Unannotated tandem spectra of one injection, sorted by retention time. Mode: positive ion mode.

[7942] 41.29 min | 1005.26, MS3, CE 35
761.0897 | 192
841.0266 | 187
844.5052 | 243
899.9949 | 999
930.6455 | 259
931.2603 | 178
939.6691 | 240
941.1426 | 417
948.6829 | 206
950.0776 | 537
957.1143 | 200
978.4756 | 366
983.3179 | 181
987.1544 | 330
988.1306 | 230
991.0513 | 989
991.6532 | 703
996.7017 | 506

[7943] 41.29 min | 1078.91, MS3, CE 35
909.7549 | 633
918.2496 | 422
930.5608 | 250
973.5074 | 999
974.1138 | 895
1004.9497 | 526
1005.7305 | 318
1013.5577 | 552
1014.4031 | 548
1022.0620 | 446
1022.8352 | 291
1030.2251 | 383
1055.8596 | 579
1056.7153 | 491
1061.1140 | 985
1061.9254 | 463
1064.5485 | 965
1065.2397 | 496

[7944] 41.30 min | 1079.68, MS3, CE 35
910.1969 | 170
914.0699 | 106
964.9484 | 236
965.8916 | 95
973.9226 | 770
974.7478 | 223
997.3909 | 85
1005.3152 | 144
1014.1228 | 140
1015.3330 | 230
1023.5634 | 175
1048.3811 | 123
1055.9271 | 240
1056.7290 | 378
1061.5437 | 486
1062.3302 | 202
1065.3406 | 999
1070.3149 | 97

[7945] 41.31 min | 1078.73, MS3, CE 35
909.5857 | 313
918.0916 | 159
930.7821 | 169
935.8033 | 129
964.5461 | 131
973.5244 | 881
974.2272 | 239
1005.4575 | 326
1013.2456 | 278
1014.5140 | 307
1022.2393 | 163
1023.2050 | 260
1047.6658 | 160
1056.0039 | 595
1056.9041 | 393
1060.8917 | 629
1061.6967 | 534
1064.5516 | 999

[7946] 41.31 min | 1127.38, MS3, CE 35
367.3665 | 347
543.5979 | 375
721.2211 | 360
770.7050 | 546
788.5901 | 296
913.3068 | 305
966.9761 | 253
980.0660 | 472
987.7114 | 541
990.5813 | 224
1021.1982 | 269
1022.3804 | 625
1069.5789 | 882
1079.2632 | 999
1096.1405 | 717
1105.1611 | 740
1110.1093 | 622
1118.0450 | 359

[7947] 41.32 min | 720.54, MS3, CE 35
224.7500 | 49
230.0913 | 152
233.2518 | 27
258.1061 | 568
315.3242 | 31
371.3251 | 335
398.0421 | 57
468.5250 | 134
493.2528 | 50
495.3076 | 153
513.7385 | 24
549.3002 | 94
592.4599 | 178
603.3964 | 34
623.4858 | 435
631.3569 | 999
675.8052 | 95
684.9937 | 20

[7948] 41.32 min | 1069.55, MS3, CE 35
424.1353 | 54
495.3277 | 86
613.4902 | 45
623.5282 | 235
684.2170 | 66
727.6634 | 49
755.4692 | 586
809.4961 | 67
883.4443 | 999
962.7466 | 28
980.6179 | 34

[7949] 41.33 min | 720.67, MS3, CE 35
230.0826 | 150
258.1442 | 695
259.4304 | 71
261.0817 | 117
315.3060 | 88
371.1913 | 651
424.5358 | 110
446.1517 | 110
527.7701 | 585
604.4512 | 80
623.2957 | 422
624.6429 | 78
631.4108 | 999
632.2761 | 186
675.9625 | 289
676.6729 | 102
684.6265 | 131
698.0779 | 70

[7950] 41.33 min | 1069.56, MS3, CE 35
424.3917 | 20
467.2003 | 56
493.0928 | 25
495.2167 | 117
521.2451 | 35
623.3193 | 315
656.2992 | 34
658.3220 | 22
684.3572 | 206
727.3756 | 108
737.4257 | 28
755.4040 | 758
809.5237 | 81
883.4591 | 999
980.4700 | 30
1051.9768 | 22

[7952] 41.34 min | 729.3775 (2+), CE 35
389.3579 | 167
535.4042 | 174
549.3654 | 86
591.9376 | 74
623.3932 | 68
632.2737 | 75
720.5394 | 999
809.4598 | 317
883.4626 | 78
1055.3170 | 60
1069.5137 | 614
1070.5714 | 58
1126.5500 | 81
1143.6642 | 96
1182.6549 | 135
1253.6334 | 108
1254.3832 | 56
1271.6599 | 116

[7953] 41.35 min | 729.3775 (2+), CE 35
389.3070 | 101
535.5672 | 113
549.3917 | 52
592.0864 | 69
632.1358 | 78
720.6830 | 999
809.4863 | 196
810.5482 | 56
883.4821 | 47
892.2372 | 40
1055.3804 | 52
1069.6003 | 353
1070.6704 | 160
1143.4651 | 50
1182.5580 | 79
1183.8169 | 50
1254.6155 | 49
1271.6129 | 69

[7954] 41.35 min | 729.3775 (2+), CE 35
389.3295 | 111
535.5502 | 99
549.3415 | 55
592.2314 | 81
632.3107 | 55
720.7170 | 999
721.5173 | 170
809.4688 | 212
810.5211 | 75
1069.5533 | 348
1070.5168 | 217
1071.5494 | 67
1126.4817 | 73
1143.5920 | 45
1182.6265 | 83
1183.7245 | 59
1254.5573 | 60
1271.5914 | 83

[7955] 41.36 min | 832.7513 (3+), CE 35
341.2512 | 127
742.5002 | 61
751.9984 | 35
939.9973 | 41
1005.3469 | 177
1013.5180 | 29
1064.8236 | 27
1078.5850 | 941
1079.1877 | 999
1127.1104 | 76
1127.7141 | 116
1959.6676 | 37
1970.7286 | 70
1982.8766 | 60
1985.0984 | 42
1990.6418 | 24
1992.1415 | 26
1996.3562 | 48

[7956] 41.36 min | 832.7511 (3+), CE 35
341.2101 | 85
742.4101 | 27
743.0862 | 24
751.9240 | 21
939.8132 | 28
1005.3518 | 109
1078.9023 | 999
1079.7000 | 241
1127.4218 | 70
1128.2200 | 31
1982.8948 | 29
1992.9425 | 22
1994.1580 | 30

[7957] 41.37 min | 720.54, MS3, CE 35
230.0714 | 202
258.1514 | 378
343.2747 | 51
371.2820 | 990
398.3850 | 153
451.7708 | 31
467.0819 | 130
468.3655 | 114
495.2884 | 118
549.6239 | 81
623.3088 | 320
631.4069 | 999
632.3210 | 25
676.1030 | 199
684.8719 | 79
697.6745 | 39
702.3998 | 45
711.6548 | 83

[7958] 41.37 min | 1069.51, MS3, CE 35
353.2303 | 28
467.3126 | 42
495.2680 | 186
521.3580 | 54
613.2681 | 22
623.0953 | 174
623.8032 | 23
645.6259 | 26
656.5538 | 24
684.3617 | 195
710.5049 | 30
727.4152 | 117
737.5718 | 83
755.4083 | 501
786.5830 | 58
809.6196 | 69
883.5463 | 999
980.6458 | 25

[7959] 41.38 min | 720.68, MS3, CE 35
230.1646 | 123
258.1839 | 625
259.0175 | 54
315.3495 | 60
371.2726 | 435
446.3789 | 95
468.0624 | 46
487.3101 | 44
495.3514 | 145
527.6479 | 115
563.3793 | 51
623.3607 | 397
624.3658 | 47
631.5117 | 999
632.5394 | 141
676.1989 | 94
684.7115 | 122
685.5872 | 102

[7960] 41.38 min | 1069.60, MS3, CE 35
424.1500 | 80
495.2042 | 76
520.9471 | 24
613.4310 | 30
623.3386 | 269
656.3572 | 63
668.2212 | 33
684.4640 | 191
727.3774 | 44
755.4574 | 459
809.6229 | 88
883.4779 | 999

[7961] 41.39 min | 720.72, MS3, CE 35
230.0187 | 282
258.0620 | 905
314.9940 | 105
371.2390 | 690
372.3427 | 352
446.2919 | 95
468.4875 | 98
469.1950 | 98
495.2700 | 348
549.2265 | 100
623.5281 | 345
631.4719 | 999
632.5631 | 127
633.4590 | 164
666.9995 | 122
676.1717 | 209
676.8194 | 192
685.5021 | 433

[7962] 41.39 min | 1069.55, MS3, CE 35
424.2260 | 32
495.0914 | 129
623.3167 | 211
656.4073 | 31
684.3528 | 144
727.5140 | 54
737.2610 | 38
755.4860 | 370
809.6389 | 77
883.4683 | 999
1051.0499 | 27

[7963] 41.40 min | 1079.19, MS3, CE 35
909.7594 | 218
914.7778 | 204
964.9590 | 369
973.5352 | 776
974.1641 | 452
974.8304 | 198
1005.4175 | 394
1013.2437 | 414
1014.4554 | 216
1022.8069 | 279
1047.7014 | 318
1056.0541 | 625
1056.8621 | 309
1061.0951 | 724
1061.7009 | 511
1064.5042 | 908
1065.1710 | 999
1069.7712 | 251

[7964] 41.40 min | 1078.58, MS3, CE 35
909.5898 | 150
930.7217 | 138
958.1448 | 143
964.9399 | 261
973.5374 | 675
974.1748 | 365
1005.2144 | 268
1013.6288 | 174
1014.5013 | 190
1022.9086 | 135
1023.5898 | 192
1030.2577 | 234
1040.7853 | 150
1055.4750 | 173
1056.3950 | 438
1060.6804 | 334
1061.5898 | 262
1064.7202 | 999

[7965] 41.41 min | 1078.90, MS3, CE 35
909.4891 | 254
914.6974 | 141
918.1160 | 159
957.9303 | 142
964.7825 | 195
973.7476 | 897
1005.2996 | 281
1013.1821 | 197
1014.5114 | 359
1021.9528 | 202
1022.9409 | 317
1023.6392 | 145
1032.5566 | 160
1055.9917 | 340
1056.6799 | 337
1060.9542 | 457
1061.6604 | 535
1064.7533 | 999

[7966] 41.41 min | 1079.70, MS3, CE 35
910.7847 | 112
953.0519 | 125
966.2709 | 161
974.0552 | 539
974.6819 | 461
1005.0470 | 149
1005.9521 | 205
1013.3855 | 108
1015.0459 | 177
1022.4380 | 209
1023.2599 | 289
1030.8081 | 166
1048.4182 | 127
1056.3518 | 419
1057.3198 | 168
1061.7241 | 612
1065.2222 | 999
1070.3800 | 122

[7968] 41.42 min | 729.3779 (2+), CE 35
276.1706 | 50
389.3139 | 139
535.4211 | 150
549.4318 | 54
591.9162 | 67
632.3651 | 65
720.5274 | 999
809.4769 | 274
883.4231 | 81
1055.0576 | 48
1069.4917 | 566
1070.6108 | 70
1125.5728 | 58
1126.5203 | 53
1143.5286 | 83
1182.6090 | 105
1253.7347 | 104
1271.5607 | 102

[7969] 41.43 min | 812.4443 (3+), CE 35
535.4662 | 189
623.2543 | 138
627.5553 | 172
675.3488 | 184
675.9702 | 147
684.1442 | 344
944.4009 | 131
1025.7935 | 132
1061.3785 | 375
1069.5168 | 999
1070.6746 | 433
1125.0505 | 300
1125.7043 | 768
1182.6608 | 142
1892.0380 | 344
1954.6038 | 129
1966.7693 | 421
1982.0563 | 287

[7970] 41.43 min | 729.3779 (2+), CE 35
389.2814 | 125
535.5248 | 134
549.4338 | 56
592.2037 | 57
632.3005 | 58
720.6827 | 999
809.4206 | 205
810.5843 | 82
883.5371 | 52
892.2185 | 54
1069.5383 | 399
1070.5342 | 196
1126.4304 | 60
1127.3726 | 56
1143.4475 | 48
1182.6472 | 70
1254.5229 | 60
1271.6379 | 49

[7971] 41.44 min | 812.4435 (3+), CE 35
535.5409 | 164
618.7938 | 304
623.5029 | 161
627.4543 | 187
675.3633 | 313
684.1284 | 405
1060.9606 | 186
1061.6765 | 322
1069.5170 | 999
1070.5745 | 540
1116.4669 | 176
1125.4568 | 688
1126.2061 | 249
1182.5989 | 168
1929.0209 | 328
1952.6693 | 196
1993.9266 | 259
1999.7467 | 225

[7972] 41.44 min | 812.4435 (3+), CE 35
535.3769 | 121
618.7433 | 167
623.4511 | 160
627.3841 | 127
675.3881 | 306
684.0375 | 310
1025.7980 | 188
1052.6179 | 144
1061.1653 | 303
1069.5254 | 999
1070.5320 | 250
1116.4109 | 147
1125.3655 | 920
1182.6741 | 204
1366.7825 | 138
1957.6071 | 211
1976.0375 | 353
1977.2834 | 197

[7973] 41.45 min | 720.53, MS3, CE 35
229.2412 | 159
230.2208 | 37
233.0657 | 83
258.1886 | 434
279.1900 | 93
371.0350 | 329
386.4464 | 137
424.1006 | 47
434.2063 | 176
482.5190 | 45
495.4851 | 64
527.7999 | 144
603.5463 | 138
605.5168 | 41
623.4786 | 302
631.4590 | 999
676.4705 | 274
685.3397 | 64

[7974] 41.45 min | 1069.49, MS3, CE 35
424.0157 | 22
495.3065 | 61
520.9394 | 34
542.2817 | 26
613.4517 | 24
623.4445 | 199
656.4627 | 47
658.4589 | 23
684.3796 | 118
727.4117 | 104
755.2461 | 408
809.4255 | 60
883.4302 | 999
936.9225 | 25
980.5229 | 24

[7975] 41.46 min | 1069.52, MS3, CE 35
424.1200 | 139
495.3240 | 182
521.3583 | 22
542.4739 | 23
592.5541 | 28
597.2529 | 71
623.4716 | 308
656.4102 | 35
684.3854 | 122
727.5201 | 56
755.3042 | 395
809.6365 | 92
882.9579 | 51
883.5613 | 999
972.4088 | 25
980.6045 | 39
1052.5547 | 22

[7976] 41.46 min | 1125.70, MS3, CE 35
495.3129 | 486
684.3208 | 241
755.2598 | 307
883.4415 | 999
884.5341 | 315
943.9894 | 219
960.5582 | 267
969.9661 | 261
996.7622 | 154
997.4330 | 410
1005.0267 | 156
1011.7643 | 186
1025.9724 | 341
1034.6082 | 178
1052.6885 | 461
1061.5789 | 430
1090.2495 | 236
1108.4199 | 430

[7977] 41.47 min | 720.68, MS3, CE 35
230.0640 | 149
258.0352 | 209
346.4107 | 74
371.3011 | 716
372.3167 | 96
495.3188 | 205
496.4781 | 48
531.4805 | 52
549.3356 | 181
591.8605 | 171
623.4163 | 710
624.5166 | 76
631.4044 | 999
632.3848 | 135
676.0230 | 144
684.9529 | 52
712.4788 | 94
717.0916 | 66

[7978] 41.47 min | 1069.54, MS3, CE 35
424.3101 | 74
426.2591 | 38
467.2250 | 27
495.2762 | 207
521.2873 | 29
542.1631 | 30
592.3677 | 42
613.1508 | 21
623.3590 | 566
656.5948 | 65
684.3557 | 226
727.2787 | 38
737.4562 | 37
755.4497 | 679
809.6398 | 63
883.4697 | 999
980.6725 | 118
1051.6091 | 28

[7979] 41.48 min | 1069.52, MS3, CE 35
424.1102 | 21
495.2166 | 142
521.2354 | 39
613.3184 | 21
623.4080 | 339
684.2763 | 156
700.6411 | 21
737.5189 | 50
755.3478 | 484
786.4305 | 29
819.3899 | 26
883.4240 | 999
980.9326 | 25

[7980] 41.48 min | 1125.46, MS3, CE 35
495.0951 | 213
553.3592 | 160
715.8835 | 154
731.3512 | 189
755.2362 | 354
812.7019 | 179
883.3280 | 450
944.2963 | 216
962.7395 | 214
996.7556 | 335
1030.2712 | 255
1038.0800 | 128
1044.3965 | 310
1052.9150 | 162
1061.3160 | 999
1091.5955 | 155
1106.7131 | 257
1107.9524 | 420

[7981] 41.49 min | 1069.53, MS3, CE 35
424.0777 | 93
450.3392 | 29
467.3794 | 27
495.1584 | 215
521.4502 | 56
542.2281 | 28
564.3610 | 27
592.5448 | 29
613.4673 | 31
623.3188 | 175
656.3099 | 45
684.4460 | 165
686.1125 | 26
727.4671 | 98
755.4067 | 699
809.5636 | 185
883.4839 | 999
1051.5022 | 46

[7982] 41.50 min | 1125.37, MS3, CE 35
550.1486 | 150
623.3932 | 447
684.7352 | 168
713.2579 | 202
734.5685 | 137
755.3135 | 354
849.7384 | 138
883.5201 | 936
887.2135 | 158
914.0959 | 200
996.3346 | 936
996.9473 | 166
1002.7557 | 205
1005.6871 | 249
1017.3816 | 196
1037.8293 | 181
1051.9729 | 277
1061.1736 | 999

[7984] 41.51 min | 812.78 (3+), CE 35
535.3527 | 128
618.8483 | 158
623.2552 | 125
675.5646 | 305
684.1000 | 397
944.2959 | 125
1025.7955 | 193
1061.3892 | 427
1069.5408 | 999
1070.6174 | 365
1125.0410 | 343
1125.6970 | 641
1182.6536 | 142
1931.6593 | 149
1939.6024 | 114
1975.6659 | 124
1981.4886 | 124
1994.1302 | 366

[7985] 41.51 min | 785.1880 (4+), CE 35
698.0394 | 86
715.7905 | 455
752.5479 | 737
817.7662 | 148
887.8254 | 114
930.3862 | 329
954.0464 | 999
954.8676 | 47
1003.0560 | 215
1904.8573 | 48
1938.8470 | 47
1947.9047 | 88
1969.9543 | 41
1978.2706 | 122
1983.1747 | 72
1983.9480 | 46
1991.5411 | 191
1994.3998 | 50

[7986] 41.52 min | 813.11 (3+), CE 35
535.4663 | 164
618.8853 | 185
627.4456 | 166
675.3959 | 369
684.2207 | 549
1061.3237 | 347
1069.5720 | 999
1070.5897 | 459
1116.5077 | 180
1125.1000 | 317
1125.8254 | 751
1182.6797 | 146
1943.2694 | 240
1968.0240 | 139
1979.9319 | 430
1989.8928 | 152
1994.6832 | 370
1998.6598 | 371

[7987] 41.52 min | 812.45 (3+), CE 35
618.8754 | 147
623.2935 | 115
627.3163 | 100
675.2719 | 170
684.1392 | 306
944.3976 | 112
1061.2969 | 318
1069.5066 | 999
1070.5441 | 203
1116.4808 | 116
1125.3422 | 635
1958.4672 | 126
1959.8455 | 391
1976.4031 | 200
1989.9675 | 214
1991.1857 | 195
1993.3063 | 117
1999.6718 | 199

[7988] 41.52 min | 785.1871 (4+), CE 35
698.0441 | 112
715.9226 | 474
752.6357 | 572
753.6583 | 37
817.7184 | 117
887.8454 | 117
930.5027 | 217
954.1458 | 999
1003.1381 | 196
1003.7609 | 21
1922.2688 | 53
1951.9501 | 47
1953.3046 | 49
1982.5160 | 58
1988.9867 | 48
1995.3051 | 30
1998.6747 | 21

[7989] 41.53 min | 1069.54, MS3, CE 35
424.1727 | 39
467.2466 | 30
495.0643 | 144
521.4531 | 31
587.5819 | 31
613.0251 | 71
623.3502 | 289
656.2520 | 68
658.4661 | 24
684.3286 | 271
727.3984 | 125
737.4386 | 50
755.2699 | 663
809.4174 | 51
883.5078 | 999

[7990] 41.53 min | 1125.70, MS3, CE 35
322.7343 | 224
623.1763 | 383
755.2472 | 330
883.4257 | 999
895.5455 | 247
897.2388 | 133
921.6490 | 163
935.0961 | 227
935.8770 | 293
944.5076 | 343
996.5847 | 148
1010.9705 | 119
1025.9934 | 136
1052.8138 | 419
1061.6133 | 520
1089.6737 | 176
1093.3926 | 180
1107.7332 | 254

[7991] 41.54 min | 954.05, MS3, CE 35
697.6214 | 190
817.8509 | 245
829.7464 | 214
838.5328 | 180
843.5444 | 349
855.7399 | 182
858.4742 | 443
861.2963 | 383
879.1717 | 251
881.4413 | 195
882.7509 | 296
887.3536 | 637
896.9144 | 234
906.3698 | 287
909.5679 | 221
911.3483 | 999
916.3344 | 388
920.9094 | 475

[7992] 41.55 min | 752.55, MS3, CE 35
610.3187 | 20
697.8713 | 103
707.0396 | 41
711.6022 | 38
715.7972 | 999
716.5795 | 57
728.7101 | 44
743.8217 | 89

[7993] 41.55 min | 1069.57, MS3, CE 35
360.4097 | 21
363.0736 | 21
424.0278 | 33
467.2123 | 31
495.2519 | 64
623.2952 | 402
656.4883 | 68
684.2792 | 162
710.6031 | 22
727.4496 | 81
755.3679 | 679
798.5446 | 25
809.6422 | 117
882.8771 | 25
883.5140 | 999
916.0475 | 54
962.7379 | 23
998.5366 | 34

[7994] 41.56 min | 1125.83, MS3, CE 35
507.0903 | 309
733.7018 | 195
755.7263 | 240
768.2949 | 505
806.6016 | 223
881.5909 | 425
882.5642 | 268
883.3579 | 999
884.6816 | 325
914.1636 | 314
940.6686 | 261
996.3982 | 338
997.4840 | 203
1025.6055 | 246
1052.7400 | 998
1061.7188 | 517
1104.8809 | 238
1108.9480 | 341

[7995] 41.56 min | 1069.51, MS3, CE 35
379.3824 | 26
424.2727 | 85
495.2278 | 181
521.3913 | 53
542.3754 | 23
623.3508 | 221
656.4230 | 106
684.3633 | 153
727.3688 | 28
755.4309 | 614
809.3207 | 93
883.5468 | 999
980.6943 | 28
1051.6394 | 24

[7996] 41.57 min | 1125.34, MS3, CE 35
601.4088 | 99
623.3571 | 151
657.3062 | 130
728.6711 | 107
736.3504 | 174
772.4430 | 174
784.4985 | 515
853.3049 | 241
883.5903 | 833
887.6462 | 182
982.7535 | 139
994.9144 | 222
996.2789 | 236
1011.6018 | 206
1025.7017 | 456
1043.2886 | 193
1061.1896 | 999
1118.0182 | 327

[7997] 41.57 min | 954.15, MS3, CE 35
784.5656 | 116
817.8345 | 122
843.5481 | 175
858.4462 | 258
861.4035 | 206
867.4462 | 361
870.9514 | 134
881.6318 | 117
887.3461 | 852
888.5235 | 416
897.5822 | 166
902.6508 | 300
911.2217 | 999
915.7064 | 115
921.3545 | 298
928.7155 | 118
936.4446 | 162
938.5246 | 180

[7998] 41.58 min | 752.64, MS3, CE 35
613.9780 | 38
631.3271 | 22
637.6017 | 22
687.6303 | 51
697.9913 | 263
699.6454 | 25
710.6291 | 51
712.1165 | 38
715.9370 | 999
722.7534 | 94
727.9514 | 39
733.4110 | 41

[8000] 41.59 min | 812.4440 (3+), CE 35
623.2546 | 207
627.5073 | 147
675.6791 | 211
684.1570 | 261
1061.3523 | 368
1069.5547 | 999
1070.5635 | 370
1116.4454 | 159
1125.1039 | 387
1125.8336 | 572
1182.6243 | 224
1961.3635 | 193
1981.1121 | 343
1989.8693 | 473
1992.8093 | 286
1993.9410 | 274
1995.7606 | 214
1997.9293 | 260

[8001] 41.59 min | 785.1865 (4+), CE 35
698.0170 | 70
715.8083 | 420
752.5224 | 532
753.4477 | 53
817.6979 | 121
887.6782 | 129
930.3841 | 115
954.1146 | 999
1003.1843 | 159
1927.1864 | 85
1950.2742 | 45
1968.4846 | 148
1975.1200 | 154
1978.5868 | 53
1980.9535 | 51
1985.9979 | 84
1987.0955 | 198
1996.9408 | 90

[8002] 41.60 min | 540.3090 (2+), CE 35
199.9814 | 57
215.2202 | 170
228.0685 | 150
308.2554 | 66
316.2135 | 335
417.7932 | 93
472.8582 | 74
481.7827 | 70
507.4199 | 156
518.3482 | 135
527.3137 | 95
531.3337 | 401
636.5340 | 55
755.5068 | 76
764.5067 | 832
834.5549 | 419
852.5670 | 351
865.5569 | 999

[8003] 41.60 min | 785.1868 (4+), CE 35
698.2253 | 105
715.9265 | 393
716.8990 | 38
752.5580 | 593
753.4168 | 39
817.7878 | 123
887.7156 | 87
930.4643 | 223
954.1328 | 999
1003.2131 | 218
1943.4060 | 59
1963.1145 | 370
1965.5968 | 42
1975.0272 | 55
1990.6653 | 56
1994.6018 | 48
1995.4792 | 62
1996.6824 | 131

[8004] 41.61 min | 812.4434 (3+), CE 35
535.5815 | 240
619.0985 | 258
623.2377 | 217
627.7155 | 213
675.5866 | 324
684.2326 | 433
1052.7764 | 171
1061.0457 | 169
1061.8323 | 297
1069.5858 | 999
1070.6221 | 536
1125.4590 | 895
1126.3206 | 233
1182.6167 | 209
1977.1835 | 312
1984.3334 | 209
1994.6547 | 239
1996.9550 | 300

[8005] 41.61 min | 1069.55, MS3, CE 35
424.0547 | 74
495.3815 | 265
521.0463 | 74
592.2748 | 28
613.3929 | 49
623.4658 | 355
656.3132 | 50
684.4796 | 79
755.4506 | 684
786.2983 | 31
809.4338 | 42
822.5308 | 29
882.9019 | 58
883.5050 | 999
980.1108 | 42
980.8862 | 39
1051.4651 | 22

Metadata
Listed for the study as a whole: food metagenome, blank sample
Mass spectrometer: LTQ-FT (Thermo Fisher Scientific)
This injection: organism: food metagenome; food: Yogurt
Study: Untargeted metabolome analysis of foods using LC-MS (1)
